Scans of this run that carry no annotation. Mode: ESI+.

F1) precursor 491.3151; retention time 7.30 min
145.104|25
147.116|39
151.110|23
161.136|39
173.136|29
175.140|23
187.149|23
188.119|23
189.161|31
190.131|23
197.137|24
203.189|41
205.196|30
217.197|29
237.164|29
243.177|26
251.176|23
267.214|27
276.032|32
285.224|29
297.213|29
306.107|24
311.240|59
313.253|100
314.259|36
341.284|34
341.349|25
379.262|25
396.307|24
401.315|24
437.342|38
452.325|33
467.248|23
467.282|26
474.369|42
491.310|99

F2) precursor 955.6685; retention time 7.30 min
109.102|14
159.113|17
161.098|15
185.131|23
188.149|16
192.140|12
193.158|14
203.140|14
217.156|19
249.165|12
269.089|12
311.236|22
313.252|100
314.257|17
315.210|17
353.279|13
355.266|19
363.269|16
381.276|18
382.281|14
405.239|12
421.266|46
422.268|12
439.275|12
451.315|20
452.327|24
469.331|22
470.334|20
479.314|40
480.313|30
491.313|36
492.323|17
493.329|12
495.343|27
509.320|18
510.327|13

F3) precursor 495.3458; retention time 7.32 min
107.084|3
113.067|3
129.073|3
131.087|3
133.068|3
157.112|4
159.094|3
163.118|3
186.129|3
187.150|3
191.140|3
195.161|3
213.159|5
217.152|3
229.166|3
267.209|3
281.141|3
296.253|3
313.249|9
314.255|5
378.774|3
379.254|3
383.328|3
398.294|3
445.048|4
451.280|3
452.325|3
453.337|4
470.340|3
475.302|3
476.374|3
479.347|3
492.312|3
493.254|3
493.328|20
495.345|100

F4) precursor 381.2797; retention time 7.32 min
56.012|9
105.070|15
131.082|15
133.070|8
136.904|9
145.105|17
150.143|9
151.116|11
158.109|9
161.093|15
161.136|19
171.119|8
173.140|11
181.104|8
185.126|14
187.151|14
189.128|16
189.167|18
197.129|8
199.153|8
224.162|12
227.142|9
231.177|10
265.196|10
271.203|14
279.219|8
285.221|10
297.216|8
331.160|8
347.273|14
351.294|8
363.267|38
364.276|9
365.285|25
379.292|8
381.278|100

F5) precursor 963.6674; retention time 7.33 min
421.270|12
422.276|7
479.314|29
480.311|8
491.314|49
492.311|14
493.325|36
494.332|14
495.345|100
496.346|32
497.355|11
498.367|5
509.324|22

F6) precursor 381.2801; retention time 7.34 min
95.084|10
105.071|9
107.084|9
108.086|8
119.092|10
131.089|9
132.090|8
141.080|9
149.132|8
158.107|10
159.119|13
161.136|13
162.103|8
162.133|9
171.116|9
177.130|9
181.110|10
187.147|8
189.135|10
195.153|11
213.946|10
219.173|9
225.131|9
231.167|10
250.162|8
253.187|11
278.199|9
287.197|11
295.240|13
296.208|9
311.237|14
323.275|9
337.252|14
363.268|17
365.875|9
381.278|100

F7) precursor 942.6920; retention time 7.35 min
110.107|6
133.100|6
145.103|5
175.151|5
186.132|5
189.128|7
203.143|6
205.158|5
213.162|6
217.157|5
228.183|6
295.243|7
311.235|7
312.240|5
313.252|100
314.255|69
315.262|8
363.271|5
381.277|12
382.282|16
383.290|5
394.283|5
399.288|5
408.299|6
423.326|5
434.308|5
452.326|15
453.329|12
454.339|5
455.349|19
456.355|12
469.328|16
470.331|7
473.361|16
491.320|6
938.673|5

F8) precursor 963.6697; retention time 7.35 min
150.135|4
189.133|4
311.241|4
363.264|6
421.267|11
422.273|7
451.288|5
479.310|40
480.317|19
484.282|4
491.312|100
492.317|31
492.688|4
493.327|68
494.330|24
494.453|4
495.343|87
496.348|33
497.358|19
509.324|42
510.325|8
893.612|6
961.637|4

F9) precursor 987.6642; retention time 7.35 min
421.271|5
491.312|6
493.326|12
495.341|6
496.344|5
497.352|5
509.324|100
510.327|33
511.328|12
743.485|5
744.495|7
744.985|6
746.005|4
746.501|5
752.485|12
752.993|11
753.491|6

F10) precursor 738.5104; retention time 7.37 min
203.106|5
213.153|6
217.155|8
239.857|6
255.212|6
261.108|6
313.294|7
358.112|6
369.336|6
381.279|8
421.274|6
422.266|10
439.279|6
454.271|7
456.349|8
473.364|6
491.312|29
492.318|9
493.330|35
494.329|12
495.343|57
496.344|18
497.352|12
500.213|7
500.824|11
501.823|9
502.331|9
502.841|9
508.025|5
509.241|5
509.323|100
510.041|6
510.329|32
511.328|9
561.367|6
736.013|8

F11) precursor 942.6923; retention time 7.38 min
93.069|17
123.115|13
133.101|10
149.129|10
161.137|9
175.118|9
203.143|9
228.176|9
231.179|11
311.241|15
312.243|16
313.252|100
314.255|58
315.254|20
337.257|11
351.271|9
381.273|17
382.279|15
394.285|9
417.297|9
421.267|13
435.323|10
451.320|23
452.327|18
453.333|31
455.351|49
456.352|22
457.367|11
469.328|14
470.330|9
473.361|18
474.370|16
479.309|39
480.315|13
491.315|29
509.324|13

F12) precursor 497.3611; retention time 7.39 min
105.070|5
142.001|7
157.102|6
171.115|5
174.143|5
187.149|8
191.181|6
197.191|7
201.165|9
201.210|5
213.176|6
219.180|5
220.899|6
221.195|5
226.953|6
274.226|6
310.233|5
313.250|6
363.260|8
405.324|6
417.300|6
423.675|6
437.322|7
439.181|6
439.285|5
439.355|6
466.289|6
469.344|6
477.343|8
479.359|8
491.318|13
494.336|10
494.561|8
495.343|100
495.568|15
497.358|31

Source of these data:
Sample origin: Cyanobacteria
Instrument: maXis
Preparation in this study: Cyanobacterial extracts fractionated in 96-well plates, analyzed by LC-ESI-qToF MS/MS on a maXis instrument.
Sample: method: LC-ESI-qToF MS/MS, maXis
Title: Cyanobacteria
